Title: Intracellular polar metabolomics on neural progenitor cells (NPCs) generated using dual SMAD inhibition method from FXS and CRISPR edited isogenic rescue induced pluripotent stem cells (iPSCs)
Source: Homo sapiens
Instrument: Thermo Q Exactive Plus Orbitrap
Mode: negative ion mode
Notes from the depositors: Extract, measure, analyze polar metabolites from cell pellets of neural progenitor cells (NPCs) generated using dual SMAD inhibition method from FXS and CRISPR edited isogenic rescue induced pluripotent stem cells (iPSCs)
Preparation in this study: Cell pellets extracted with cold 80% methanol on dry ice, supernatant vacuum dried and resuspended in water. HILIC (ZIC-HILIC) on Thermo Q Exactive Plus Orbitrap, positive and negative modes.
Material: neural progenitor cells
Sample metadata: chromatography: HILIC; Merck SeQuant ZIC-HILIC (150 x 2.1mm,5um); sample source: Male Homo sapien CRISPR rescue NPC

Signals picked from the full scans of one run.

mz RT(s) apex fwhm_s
311.902 241 6.8e4 39
313.931 241 6.7e4 59
210.931 242 1.5e5 103
172.097 242 1.0e5 27
313.165 242 6.3e4 119
238.128 243 1.3e5 155
158.054 243 1.0e5 13
170.046 243 9.2e4 20
106.044 243 7.0e4 7
233.924 245 1.6e5 92
234.921 245 1.2e5 76
192.033 245 1.0e5 20
96.984 245 1.0e5 103
119.043 245 9.7e4 11
197.082 245 7.6e4 17
123.066 245 6.8e4 11
197.057 245 6.3e4 6
292.892 246 4.0e5 85
115.014 246 1.4e5 11
136.014 246 9.2e4 29
149.054 246 8.9e4 33
288.909 246 8.5e4 94
139.014 246 7.2e4 10
141.029 246 7.1e4 9
216.052 246 6.9e4 30
180.041 246 6.7e4 10
104.024 248 1.2e5 14
100.998 248 1.1e5 10
171.102 248 1.1e5 96
137.046 248 9.6e4 22
103.002 248 9.2e4 19
153.066 248 9.1e4 13
126.030 248 8.9e4 17
123.030 248 8.6e4 14
122.054 248 7.7e4 10
134.972 248 7.4e4 22
192.077 248 6.8e4 22
220.083 248 6.6e4 7
204.052 248 6.2e4 9
175.024 249 6.4e4 13
310.902 251 2.7e5 85
157.086 251 6.4e4 11
93.044 252 6.5e4 6
99.044 254 1.2e5 191
157.013 254 1.0e5 75
155.045 254 1.0e5 32
189.033 255 8.5e4 10
111.044 255 7.1e4 19
305.978 256 2.9e5 11
220.101 256 1.4e5 11
134.972 256 7.0e4 7
97.028 258 4.3e5 95
185.012 258 8.2e4 13
115.050 259 1.2e5 6
185.111 259 1.1e5 103
95.951 259 8.2e4 7
164.071 259 6.4e4 29
165.077 261 3.0e5 90
203.093 261 2.4e5 70
112.970 261 2.0e5 13
155.001 261 1.7e5 13
229.084 261 1.6e5 10
224.094 261 1.6e5 13
227.104 261 1.5e5 10
147.055 261 1.5e5 16
249.055 261 1.5e5 23
201.088 261 1.4e5 67
97.003 261 1.4e5 7
212.057 261 1.4e5 66
197.082 261 1.3e5 10
227.068 261 1.2e5 4
96.044 261 1.2e5 88
215.093 261 1.1e5 17
189.041 261 1.1e5 29
79.029 261 1.0e5 32
149.071 261 9.9e4 20
282.111 261 8.8e4 6
278.116 261 8.4e4 36
167.045 261 8.2e4 14
127.014 261 7.8e4 6
242.068 261 7.8e4 38
125.071 261 7.8e4 7
160.070 261 7.7e4 26
220.083 261 7.7e4 6
141.029 261 7.6e4 6
137.986 261 7.2e4 24
204.052 261 6.5e4 6
189.003 262 1.4e5 16
190.061 262 7.0e4 16
219.088 264 1.3e5 53
187.073 264 9.4e4 34
156.066 264 8.3e4 32
153.066 264 8.2e4 17
181.071 264 7.7e4 9
182.056 264 7.6e4 6
92.013 264 7.2e4 7
195.067 264 7.2e4 14
240.085 265 2.2e5 20
187.108 265 1.3e5 43
131.043 265 7.7e4 11
322.077 265 1.7e5 21
254.080 266 1.0e5 19
118.903 266 7.2e4 9
394.065 266 6.7e4 24
281.099 268 1.2e5 17
124.006 268 1.0e5 20
133.991 268 9.1e4 11
146.081 269 4.8e5 23
470.046 269 3.6e5 27
219.100 269 1.6e5 20
400.055 269 1.2e5 16
208.976 269 9.0e4 11
262.067 269 7.2e4 21
459.197 270 1.6e5 15
318.029 271 9.7e4 21
141.029 271 6.7e4 6
155.035 272 2.3e5 29
108.032 272 1.5e5 42
115.029 272 1.3e5 19
126.055 272 1.3e5 66
137.071 272 1.3e5 76
140.045 272 1.1e5 9
164.065 272 9.9e4 16
137.046 272 9.6e4 7
180.041 272 9.5e4 24
136.014 272 9.3e4 9
90.026 272 9.3e4 79
94.040 272 8.9e4 14
187.097 272 8.4e4 75
84.019 272 7.9e4 9
238.085 272 7.8e4 4
189.089 272 7.6e4 9
126.030 272 6.9e4 9
241.051 272 6.2e4 26
130.050 274 3.6e5 7
243.081 274 1.0e5 21
100.998 274 9.8e4 6
302.066 274 7.2e4 4
143.070 274 6.7e4 11
154.050 274 6.5e4 10
195.905 275 7.7e4 13
452.036 276 1.0e5 28
179.034 276 8.4e4 22
218.114 278 1.2e5 6
168.049 278 1.1e5 86
118.903 278 9.2e4 11
117.927 278 7.9e4 6
165.018 278 7.1e4 7
190.073 279 3.6e5 54
89.013 279 2.5e5 96
172.051 279 1.3e5 29
218.068 279 1.2e5 47
119.043 279 1.1e5 27
149.054 279 8.7e4 19
157.086 279 8.1e4 33
122.054 279 8.0e4 16
172.969 279 7.1e4 16
106.048 279 7.0e4 7
176.093 279 6.9e4 6
192.077 279 6.6e4 6
144.019 281 9.6e4 26
103.002 281 6.9e4 20
126.030 281 6.7e4 10
175.025 281 6.3e4 7
130.050 282 5.4e5 16
181.050 282 3.1e5 17
146.045 282 9.8e4 30
125.071 282 6.9e4 7
164.057 282 6.5e4 11
76.003 284 3.9e5 10
100.998 284 9.8e4 10
220.083 284 9.2e4 4
218.092 284 8.6e4 6
186.041 284 7.8e4 17
103.998 285 1.0e5 60
343.073 285 7.8e4 22
206.046 285 7.5e4 10
144.029 287 1.2e5 24
135.011 288 1.4e5 50
165.040 288 1.1e5 50
178.072 288 8.8e4 19
191.019 288 8.7e4 9
170.081 288 7.5e4 7
189.003 288 7.1e4 10
134.041 288 6.3e4 17
94.989 289 2.8e5 14
158.081 289 8.4e4 10
149.071 289 7.8e4 39
338.037 291 4.3e5 12
147.044 291 1.4e5 16
230.068 291 1.3e5 59
158.054 291 1.3e5 47
351.133 291 1.1e5 11
131.043 291 8.0e4 11
231.100 291 7.6e4 22
135.970 292 4.5e5 138
248.080 292 3.9e5 3
221.081 292 3.0e5 4
148.014 292 2.0e5 146
121.003 292 1.2e5 55
